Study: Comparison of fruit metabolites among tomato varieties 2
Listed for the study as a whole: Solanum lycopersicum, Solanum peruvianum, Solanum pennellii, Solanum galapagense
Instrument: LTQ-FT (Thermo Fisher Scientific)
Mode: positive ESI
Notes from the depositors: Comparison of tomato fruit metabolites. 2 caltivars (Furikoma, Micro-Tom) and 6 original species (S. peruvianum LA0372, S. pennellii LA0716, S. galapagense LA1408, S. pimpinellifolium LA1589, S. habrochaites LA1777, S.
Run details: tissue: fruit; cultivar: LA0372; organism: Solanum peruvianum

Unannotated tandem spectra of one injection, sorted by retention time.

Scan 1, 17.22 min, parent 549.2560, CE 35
strong (>30%): 207.237 217.046 224.981 330.238 387.123 417.104 418.223 513.162 530.293 531.112 533.605
medium (5-30%): 348.150 349.061 369.009 399.312 512.154 528.882 537.052

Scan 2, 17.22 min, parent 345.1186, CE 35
strong (>30%): 327.219 328.296 336.401
medium (5-30%): 169.069 183.218 214.249 226.225 254.231 277.155 292.875 294.247 299.184 301.126 302.008 314.275 315.184
weak (<5%): 229.067 310.297

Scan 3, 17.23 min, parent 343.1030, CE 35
strong (>30%): 163.087 325.001
medium (5-30%): 181.055 324.391

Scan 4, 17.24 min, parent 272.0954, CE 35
strong (>30%): 151.138 254.156
medium (5-30%): 158.168 163.056 169.104 191.047 212.241 226.209 244.140 255.176 262.995
weak (<5%): 158.972 210.996 245.207 249.190

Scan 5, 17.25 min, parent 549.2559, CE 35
strong (>30%): 207.116 225.040 387.081 417.160 530.386 531.273 536.912
medium (5-30%): 217.137 368.718 381.164 385.993 418.152 452.222 493.241 495.288 499.573 512.269 513.078

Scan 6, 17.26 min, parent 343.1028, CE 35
strong (>30%): 325.057
medium (5-30%): 181.148 188.979 238.023 274.954 282.221 297.305 298.282 301.324 310.699 315.309 315.999 320.117 333.992
weak (<5%): 334.719

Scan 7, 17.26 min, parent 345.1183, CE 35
strong (>30%): 327.097 336.207
medium (5-30%): 223.216 239.217 294.168 294.904 310.254 311.254 316.161 316.953 328.230
weak (<5%): 240.146

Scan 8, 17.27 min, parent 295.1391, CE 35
strong (>30%): 166.182
medium (5-30%): 136.141 235.271 249.097 261.167 265.292 267.206 277.100 278.173 286.049
weak (<5%): 163.066 207.101 209.209 214.262

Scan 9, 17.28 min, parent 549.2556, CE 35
strong (>30%): 207.139 368.814 386.960 530.886
medium (5-30%): 225.120 378.182 386.223 400.089 418.123 451.729 469.227 512.681 528.859 530.079 531.590 537.011 538.025
weak (<5%): 467.901

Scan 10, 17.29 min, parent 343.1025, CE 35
strong (>30%): 163.003 181.176 298.158 299.199 325.028 333.885 334.744
medium (5-30%): 239.912 245.167 256.877 261.201 275.036 282.035 283.173 301.358 320.005 326.286 328.355

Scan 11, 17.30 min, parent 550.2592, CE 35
strong (>30%): 207.225 211.078 388.152 403.374 532.070 540.700
medium (5-30%): 208.031 315.784 411.384 414.982 431.304 468.894 496.375 497.833 510.109 514.229 522.408 533.725

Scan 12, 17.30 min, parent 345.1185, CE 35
strong (>30%): 336.183
medium (5-30%): 222.118 223.238 293.120 311.306 316.132 321.838 327.165 328.186

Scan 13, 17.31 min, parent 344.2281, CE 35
strong (>30%): 327.183
medium (5-30%): 335.766
weak (<5%): 326.076

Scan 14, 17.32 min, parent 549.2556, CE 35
strong (>30%): 207.112 386.341 386.994 530.909
medium (5-30%): 189.163 225.005 368.313 369.227 530.255 531.710 533.150 537.163
weak (<5%): 373.242 513.242 543.396

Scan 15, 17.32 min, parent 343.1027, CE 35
strong (>30%): 181.122 299.110 324.803 333.957 334.702
medium (5-30%): 163.091 211.182 219.217 241.247 245.177 251.072 268.321 275.005 284.202 292.703 297.132 298.353 316.241

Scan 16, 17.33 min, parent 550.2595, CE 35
strong (>30%): 388.205 403.198 431.238 459.101 532.373
medium (5-30%): 206.845 324.111 343.679 356.370 373.056 374.075 447.500 504.876 514.715 528.408 531.215 534.674 541.477

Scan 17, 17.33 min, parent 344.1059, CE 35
strong (>30%): 327.267 335.697
medium (5-30%): 147.107 165.208 222.255 275.963 293.363 315.746 321.205 326.234
weak (<5%): 310.256

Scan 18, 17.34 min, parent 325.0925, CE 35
strong (>30%): 163.051 268.198
medium (5-30%): 127.166 181.067 269.308 307.152

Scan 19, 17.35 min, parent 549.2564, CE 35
strong (>30%): 207.116 531.039
medium (5-30%): 189.217 224.939 368.291 369.039 373.262 387.099 514.988 530.398 536.995 537.650 540.280
weak (<5%): 471.963 490.499

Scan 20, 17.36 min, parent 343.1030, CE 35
strong (>30%): 163.124 181.067 274.970 280.143 297.065 325.201 334.723
medium (5-30%): 209.141 237.184 241.140 256.078 268.084 277.122 278.110 286.223 298.023 314.891 315.961

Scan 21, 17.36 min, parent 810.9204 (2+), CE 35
strong (>30%): 679.792 736.527
medium (5-30%): 665.777 666.476 680.537 722.660 737.402 788.073 793.101 1065.440 1164.525 1165.527 1221.513
weak (<5%): 727.595 994.427 1066.440 1222.554

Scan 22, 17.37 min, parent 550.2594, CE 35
strong (>30%): 388.144 532.258
medium (5-30%): 207.260 208.116 309.945 313.707 352.214 354.712 355.993 378.873 463.507 469.137 508.729 514.136 528.665 531.446 537.828 539.683

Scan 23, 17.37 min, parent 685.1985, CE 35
strong (>30%): 342.306 343.098 486.537 504.285 504.930 522.033 522.926 628.330 648.786 663.428 666.861
medium (5-30%): 325.127 372.958 610.075 623.101 637.409 649.502 675.977

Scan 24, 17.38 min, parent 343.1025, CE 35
strong (>30%): 163.184 325.073 334.190
medium (5-30%): 181.088 222.183 222.899 235.911 237.299 240.112 251.990 275.180 280.329 294.208 297.104 306.326 315.034 316.060 334.885

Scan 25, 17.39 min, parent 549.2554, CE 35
strong (>30%): 207.150 369.092 373.252 387.170 507.951 531.147
medium (5-30%): 225.076 343.823 368.363 421.320 452.149 500.160 512.794 522.014 530.192 532.856 537.270 539.796

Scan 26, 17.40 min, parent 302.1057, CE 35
strong (>30%): 284.228
medium (5-30%): 181.201 213.191 256.046 260.180 266.285 274.119 280.757 285.187 293.254
weak (<5%): 171.216 228.889 277.269

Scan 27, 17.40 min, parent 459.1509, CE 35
strong (>30%): 297.175 332.188 398.436 441.190 445.085
medium (5-30%): 279.176 283.319 287.945 295.817 353.377 356.128 370.707 383.027 413.279 428.468 429.069 442.266 445.910

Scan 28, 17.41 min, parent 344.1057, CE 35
strong (>30%): 147.043 165.098
medium (5-30%): 180.056 182.097 275.942 308.898 326.048 327.179

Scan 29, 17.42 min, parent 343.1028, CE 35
strong (>30%): 325.200 334.009 334.721
medium (5-30%): 163.103 181.142 274.115 275.026 281.195 282.204 283.154 297.165 306.962 316.211 326.128
weak (<5%): 217.097 254.237 298.147 314.860

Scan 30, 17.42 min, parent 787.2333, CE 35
strong (>30%): 317.089 479.070 624.952 640.872
medium (5-30%): 768.408 769.200
weak (<5%): 302.208 358.919 427.177 463.083
